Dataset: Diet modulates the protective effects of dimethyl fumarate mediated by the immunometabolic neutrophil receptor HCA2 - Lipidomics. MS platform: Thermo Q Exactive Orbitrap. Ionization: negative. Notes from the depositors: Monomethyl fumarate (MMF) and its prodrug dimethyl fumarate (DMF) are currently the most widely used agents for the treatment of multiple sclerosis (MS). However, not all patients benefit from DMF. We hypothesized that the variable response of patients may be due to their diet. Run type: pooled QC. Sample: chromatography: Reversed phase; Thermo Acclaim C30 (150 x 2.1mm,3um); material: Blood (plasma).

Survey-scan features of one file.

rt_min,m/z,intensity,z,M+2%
8.65,864.5021,1.6e5,-,-
8.65,1582.0971,1.3e5,-,-
8.70,1054.5877,2.7e5,1,-
8.70,1122.5755,1.6e5,-,-
8.70,1424.8265,1.4e5,1,-
8.70,1650.0851,8.8e4,1,-
8.70,1718.0800,7.5e4,1,-
8.74,1116.4837,3.1e5,-,-
8.74,1184.4729,2.1e5,-,-
8.79,1166.4977,2.8e5,-,-
8.79,1763.0717,2.5e5,-,-
8.79,713.5598,2.5e5,-,-
8.79,839.5624,7.0e4,-,-
8.83,2476.6358,3.2e5,-,-
8.83,1108.4644,2.6e5,-,-
8.83,952.5063,2.0e5,-,-
8.83,2611.6039,1.7e5,-,-
8.83,1948.0540,1.2e5,-,-
8.83,1802.0611,8.6e4,-,-
8.89,2339.6533,3.0e5,1,-
8.89,2407.6430,3.0e5,1,-
8.89,1880.0675,2.7e5,1,-
8.89,1599.0972,2.6e5,1,70
8.89,909.5665,2.6e5,1,-
8.89,956.5175,1.8e5,-,-
8.89,1633.1176,1.8e5,-,-
8.89,977.5533,1.1e5,-,-
8.89,910.5271,1.1e5,-,-
8.89,2517.6212,9.9e4,-,-
8.89,834.5267,9.6e4,-,-
8.94,1693.0975,2.3e5,-,-
8.94,1668.0850,1.9e5,-,-
8.94,675.5192,1.8e5,-,-
8.94,2661.6107,1.7e5,1,99
8.94,1735.0703,1.5e5,-,-
8.94,1024.5040,1.3e5,-,-
8.94,911.5344,1.2e5,-,-
9.05,2394.6923,2.8e5,-,-
9.05,2488.6790,1.1e5,-,-
9.05,941.5443,9.7e4,-,-
9.11,1620.0819,2.1e5,-,-
9.11,2448.6329,2.0e5,-,-
9.11,1642.1211,1.9e5,-,-
9.11,1617.0938,1.7e5,1,-
9.11,802.7045,1.6e5,-,-
9.11,1758.0696,1.2e5,-,-
9.11,2468.6589,9.1e4,-,-
9.16,1550.0918,3.3e5,1,92
9.16,793.5321,2.9e5,-,-
9.16,689.5608,1.9e5,-,-
9.16,2375.6408,1.6e5,1,-
9.16,279.2324,1.3e5,-,-
9.16,2515.6161,9.7e4,-,-
9.16,459.3266,8.7e4,-,-
9.21,810.5265,2.9e5,-,-
9.21,2521.6353,2.6e5,1,-
9.21,1604.1337,1.6e5,-,-
9.21,2402.6517,1.6e5,1,-
9.21,2334.6585,1.3e5,1,-
9.21,1686.0706,1.1e5,-,-
9.27,1577.1099,2.5e5,1,-
9.27,1646.0993,1.8e5,-,-
9.27,2590.6282,1.6e5,1,-
9.27,932.5190,1.5e5,-,-
9.27,1767.0889,1.5e5,-,-
9.27,2470.6372,1.1e5,1,-
9.33,843.5953,3.3e5,-,-
9.33,818.5453,2.9e5,-,-
9.33,600.5206,2.8e5,-,-
9.33,2547.6429,2.4e5,1,-
9.33,872.6014,2.2e5,-,-
9.33,2573.6601,2.2e5,1,-
9.33,814.5597,1.9e5,-,-
9.33,1590.0618,1.9e5,-,-
9.33,1619.0896,1.8e5,-,-
9.33,952.5518,1.6e5,-,-
9.33,2615.6327,1.5e5,1,-
9.33,2395.7078,1.4e5,-,-
9.33,1712.0811,1.4e5,1,-
9.33,405.1894,1.2e5,-,-
9.33,2618.6393,9.0e4,-,-
9.33,2709.6132,8.3e4,-,-
9.38,1522.0835,3.0e5,1,61
9.38,1816.1135,2.8e5,1,51
9.38,1832.0680,2.0e5,1,64
9.38,845.5676,1.9e5,-,-
9.38,2642.6453,1.7e5,-,-
9.38,978.5664,1.5e5,-,-
9.38,1900.0544,1.3e5,1,78
9.38,1780.0661,9.0e4,-,-
9.43,761.5826,3.0e5,1,-
9.43,900.4988,3.0e5,-,-
9.43,903.5238,2.5e5,-,-
9.43,1926.0712,2.2e5,1,58
9.43,1884.1002,1.9e5,1,-
9.43,860.5183,1.7e5,-,-
9.43,1020.5399,1.4e5,-,-
9.43,1994.0587,1.4e5,1,-
9.43,928.5077,1.2e5,-,-
9.43,1022.5060,1.2e5,-,-
